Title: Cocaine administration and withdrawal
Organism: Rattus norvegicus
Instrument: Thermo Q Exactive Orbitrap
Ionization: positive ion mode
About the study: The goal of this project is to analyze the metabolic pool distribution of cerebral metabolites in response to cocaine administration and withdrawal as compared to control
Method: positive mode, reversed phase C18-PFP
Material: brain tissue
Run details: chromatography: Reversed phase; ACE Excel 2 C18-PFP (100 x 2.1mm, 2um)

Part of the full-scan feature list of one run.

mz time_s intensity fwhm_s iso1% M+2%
657.9 156 3.3e4 4 - -
811.3 156 3.3e4 3 58 -
628.7 156 3.3e4 2 - -
610.0 156 3.1e4 6 - -
648.0 157 1.1e5 3 38 -
542.0 157 6.9e4 4 22 -
319.5 157 3.4e4 4 - -
701.5 157 3.4e4 3 - -
216.1 157 3.4e4 3 - -
740.9 157 3.1e4 3 - -
648.9 157 3.0e4 4 - -
585.7 157 1.5e5 5 - -
648.2 157 1.1e5 2 35 -
399.0 157 1.1e5 4 - -
481.1 157 1.1e5 4 - -
710.9 157 1.1e5 2 - -
195.1 157 8.1e4 7 - -
802.7 157 6.8e4 4 - -
583.9 157 6.3e4 3 - -
403.9 157 5.9e4 3 - -
770.6 157 4.3e4 3 - -
424.2 157 3.3e4 4 - -
799.3 157 3.1e4 2 - -
947.6 157 6.9e4 2 26 -
507.9 157 3.4e4 2 - -
415.2 158 1.2e5 3 - -
217.1 158 6.6e4 4 - -
158.2 158 3.6e4 2 - -
756.2 158 3.5e4 4 - -
566.9 158 1.6e5 2 - -
717.4 158 8.6e4 2 35 -
311.3 158 6.8e4 2 - -
956.1 158 5.8e4 3 27 -
333.1 158 5.4e4 2 - -
413.9 158 5.2e4 2 - -
312.3 158 4.9e4 2 - -
631.5 158 3.8e4 3 - -
712.1 159 7.2e4 3 - -
581.4 159 6.9e4 2 45 -
436.3 159 4.7e4 3 16 -
228.3 159 4.2e4 3 - -
816.9 159 3.8e4 2 68 -
803.9 159 3.5e4 4 - -
720.2 159 1.2e5 2 - -
872.2 159 5.8e4 2 43 -
327.3 159 5.2e4 2 26 -
625.3 159 5.1e4 3 - -
899.8 159 5.0e4 2 87 -
349.3 159 3.7e4 2 - -
514.7 159 3.5e4 2 - -
645.0 159 3.2e4 3 - -
418.0 159 3.2e4 4 - -
671.2 159 1.3e5 3 13 -
410.5 159 1.2e5 2 - -
725.0 159 1.0e5 2 - -
623.0 159 9.4e4 3 - -
580.3 159 8.5e4 2 - -
627.5 159 6.6e4 6 - -
467.6 159 5.6e4 2 - -
623.6 159 5.0e4 3 - -
587.4 159 4.0e4 2 - -
557.3 159 3.8e4 3 - -
615.0 159 3.7e4 2 - -
426.4 159 3.5e4 2 - -
195.9 160 1.5e5 7 - -
852.8 160 1.3e5 3 49 -
523.9 160 1.2e5 2 - -
209.1 160 7.9e4 4 - -
725.4 160 7.7e4 2 - -
295.2 160 6.7e4 2 28 -
351.4 160 5.3e4 2 - -
681.4 160 5.0e4 2 - -
570.9 160 3.4e4 12 - -
670.6 160 3.1e4 4 - -
181.0 160 9.8e4 8 - -
853.3 160 8.6e4 4 40 -
375.2 160 4.7e4 2 - -
530.5 160 4.5e4 4 - -
527.6 160 3.7e4 3 - -
834.7 160 3.6e4 4 55 -
586.9 160 3.2e4 2 - -
502.4 161 4.9e4 5 - -
765.4 161 4.4e4 3 41 -
523.3 161 4.3e4 3 - -
757.7 161 4.4e4 3 - -
224.1 161 4.3e4 3 - -
651.0 161 4.2e4 2 30 -
795.1 161 3.3e4 4 - -
835.2 161 3.2e4 3 74 -
709.3 161 5.6e4 2 45 -
403.3 161 4.7e4 2 - -
210.0 161 3.9e4 6 - -
80.3 161 3.6e4 7 - -
172.2 161 3.2e4 6 - -
756.8 161 3.1e4 3 - -
488.6 162 7.4e4 3 30 -
212.2 162 6.3e4 3 - -
708.8 162 5.0e4 3 - -
588.0 162 3.1e4 5 - -
302.2 162 1.5e5 2 27 -
